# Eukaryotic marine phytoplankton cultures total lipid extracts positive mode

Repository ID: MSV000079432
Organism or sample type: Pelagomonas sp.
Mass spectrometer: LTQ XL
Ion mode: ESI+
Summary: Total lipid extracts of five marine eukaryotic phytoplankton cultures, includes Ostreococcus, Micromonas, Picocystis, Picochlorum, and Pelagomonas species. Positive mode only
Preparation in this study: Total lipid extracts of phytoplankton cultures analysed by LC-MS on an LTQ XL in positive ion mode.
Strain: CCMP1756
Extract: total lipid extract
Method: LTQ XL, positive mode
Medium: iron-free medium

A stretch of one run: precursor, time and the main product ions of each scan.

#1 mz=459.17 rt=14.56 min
strong (>30%): 227.1644 232.9988 247.0043 291.1000 357.2407
medium (5-30%): 191.0953 213.1364 234.1217 248.1207 292.2520 305.1163 331.1835 371.3096 401.1886
weak (<5%): 192.1227 253.1320 273.0718 358.2760

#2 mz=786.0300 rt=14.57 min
strong (>30%): 591.8120 690.9812 767.3478 768.2372 772.7237
medium (5-30%): 622.5728 681.2092 724.7031 725.6465 726.4992 749.7929 754.5038 763.4768 766.4808 769.5294 774.8464 776.3465 777.1453

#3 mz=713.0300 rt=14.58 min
strong (>30%): 653.2123 677.0994
medium (5-30%): 365.2955 381.3948 439.3534 467.4019 637.4706 638.6229 657.2497 670.5449 678.1423 679.5056 681.6382 694.6498 695.3593 696.5066 699.5330 703.1224

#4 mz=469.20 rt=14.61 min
strong (>30%): 193.0093 237.0750
medium (5-30%): 148.9875 238.0451 451.2401
weak (<5%): 194.0057 233.0297 259.1245 277.1332 327.2917 328.1716 425.1232

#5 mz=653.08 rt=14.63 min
strong (>30%): 635.1260
medium (5-30%): 576.1120 593.2187 621.2307
weak (<5%): 442.1050 533.0834 577.2072 594.3369 609.2611 610.3404 611.0327 617.8746 622.2266 636.2105

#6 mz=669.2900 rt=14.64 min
strong (>30%): 425.1782 439.1317 445.2004 459.1916
medium (5-30%): 233.1416 247.1257 277.0907 291.1448 426.2075 440.1484 446.2963 453.1315 460.2108 611.2200
weak (<5%): 251.1492 305.2038 609.3215 612.2681

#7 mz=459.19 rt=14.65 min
strong (>30%): 233.1118 247.1024 291.1502
medium (5-30%): 169.0429 191.0363 213.1140 214.1945 227.1675 248.1080 292.1726 305.0889 357.2264 358.0599 371.2574 401.1022
weak (<5%): 233.9828 249.1945 251.0211

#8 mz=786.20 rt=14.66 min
strong (>30%): 591.9551 691.0876 767.4744 768.4789 773.4885
medium (5-30%): 586.5829 590.7894 607.4221 699.7726 725.3105 727.3386 729.5224 753.4280 761.4374 766.7181 769.5090 774.3779 776.2854

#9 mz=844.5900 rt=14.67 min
strong (>30%): 547.2626 687.3848 809.3588 827.3722
medium (5-30%): 265.1180 273.0654 309.0035 327.2606 503.3124 607.3080 688.3206 695.3329 779.5189 783.3331 811.3075 823.2790 826.2838 828.3995

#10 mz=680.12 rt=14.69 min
strong (>30%): 443.0908 619.0962 643.3219 644.2278 661.3915 662.3511
medium (5-30%): 441.9543 620.4529 623.2922 624.3343 635.3027 645.2546 647.3828 660.5015 663.3340 665.8032 666.7725 667.7256

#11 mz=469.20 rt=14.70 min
strong (>30%): 193.0118 237.0550
medium (5-30%): 148.9295 238.0688
weak (<5%): 194.0302 259.0379 277.0567 425.0851 451.2654

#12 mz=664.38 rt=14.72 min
strong (>30%): 551.2820 607.3628 608.3712 629.1476
medium (5-30%): 552.3074
weak (<5%): 437.2941 495.3149

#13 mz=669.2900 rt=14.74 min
strong (>30%): 425.1161 439.1077 445.1840 459.2241
medium (5-30%): 233.0356 251.1253 277.1694 291.1318 426.1995 440.2394 446.2504 453.1370 460.2293 611.3021
weak (<5%): 247.0803 265.0974 305.0769 454.1781

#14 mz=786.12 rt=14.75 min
strong (>30%): 591.9734
medium (5-30%): 549.9982 591.3060 619.0320 690.9514 703.4154 725.5210 727.2862 729.8051 740.1060 753.0963 755.0989 766.5797 767.6141 768.6044 773.4550 774.2372 776.7547

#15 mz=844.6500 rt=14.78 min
strong (>30%): 273.1512 547.4212 687.3397 809.2208 826.8036 827.5143 828.6133
medium (5-30%): 265.1602 353.2598 503.3052 643.4001 688.3573 784.8578 810.3081 811.1809 822.9094 825.4319 832.7838

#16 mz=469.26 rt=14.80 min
strong (>30%): 192.9841 237.0716
medium (5-30%): 148.9832 238.1031
weak (<5%): 194.0074 232.9848 259.0843 277.0486 425.2129 451.1964

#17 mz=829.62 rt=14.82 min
strong (>30%): 591.8469 810.6830 811.5291 816.9575
medium (5-30%): 517.5176 518.5244 634.4537 635.6285 636.2307 661.4226 769.0099 793.2695 795.1494 796.7086 808.7298 812.3744 813.5715 817.9991

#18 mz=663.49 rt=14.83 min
strong (>30%): 551.2687 607.3328
medium (5-30%): 495.2836 552.3528 608.3801 629.1921

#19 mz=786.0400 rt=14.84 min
strong (>30%): 591.9222 725.7081 767.2095 768.2485
medium (5-30%): 483.2957 689.0635 727.1114 740.9341 744.5917 750.8508 753.3068 759.2705 765.4052 768.9732 773.4510 774.4363 775.3019 777.3093

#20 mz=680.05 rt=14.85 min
strong (>30%): 442.0070 442.9976 618.9024 643.2291 644.2345 661.5272 662.4335
medium (5-30%): 283.2630 561.0657 620.5012 622.6589 623.2910 635.6433 646.7308 660.8430 663.2890 667.5531 669.7861

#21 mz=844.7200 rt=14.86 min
strong (>30%): 273.0192 547.3431 687.2693 809.3708 827.1788
medium (5-30%): 265.1214 309.2330 353.2114 355.2505 371.2119 503.4312 688.4332 810.3273 823.2060 825.3423 827.9709 828.6564 833.9354

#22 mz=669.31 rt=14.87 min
strong (>30%): 425.1884 439.1456 445.1841 459.1887
medium (5-30%): 277.1275 291.1674 426.0939 440.1364 446.2451 453.2043 454.2863 460.2664 611.1718
weak (<5%): 233.0128 247.1164 251.0705 305.1611 651.0275

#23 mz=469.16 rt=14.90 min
strong (>30%): 193.0039 237.0249
medium (5-30%): 148.9161 238.0560 259.0571 425.0957
weak (<5%): 194.0264 233.1002 277.1910 451.2297

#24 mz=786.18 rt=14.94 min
strong (>30%): 591.8471
medium (5-30%): 609.0632 687.1292 691.0863 691.8157 725.5886 749.6199 753.4838 761.2239 764.8895 766.5944 767.3989 768.4302 769.2137 773.5730 774.2707 776.5461 780.6602

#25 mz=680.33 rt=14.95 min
strong (>30%): 443.0343 644.0950 661.2936 662.4441 663.3950
medium (5-30%): 307.2812 441.9988 565.0933 567.4373 619.0513 620.4151 623.3527 624.3074 635.3060 636.3586 645.1456 648.4878 667.9219

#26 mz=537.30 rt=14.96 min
strong (>30%): 327.1867 343.0814
medium (5-30%): 177.0049 221.0662 239.2046 255.2688 265.1299 283.1858 299.1259 309.2079 449.3134 493.3013
weak (<5%): 160.9115 405.3356

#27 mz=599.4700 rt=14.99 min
strong (>30%): 507.3334 581.3494
medium (5-30%): 221.1773 329.1249 371.2896 441.4065 489.4603 523.3295 563.3191 582.4254
weak (<5%): 209.0406 247.2386 281.2522 285.2137 364.3271 415.4036 493.3962 553.3240

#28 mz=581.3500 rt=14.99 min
strong (>30%): 285.0829 309.1257 329.2370 523.3945 563.4021
medium (5-30%): 207.1612 220.9553 265.2235 359.2256 371.2172 373.2869 385.2922 391.3663 399.4001 417.0732 525.4153 545.4330 560.1324

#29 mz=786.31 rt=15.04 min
strong (>30%): 591.9001
medium (5-30%): 371.3073 607.5250 647.1636 692.8781 710.1584 725.4346 736.6231 742.4634 750.3604 751.2646 763.3600 767.4802 768.4282 769.3297 771.7690 774.8540 777.9058

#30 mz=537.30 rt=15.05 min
strong (>30%): 327.1937 343.0682
medium (5-30%): 177.0738 221.1342 239.1796 255.2166 265.1072 283.2145 299.1775 309.2379 449.2947 493.4140
weak (<5%): 205.0436 210.7972 361.3049
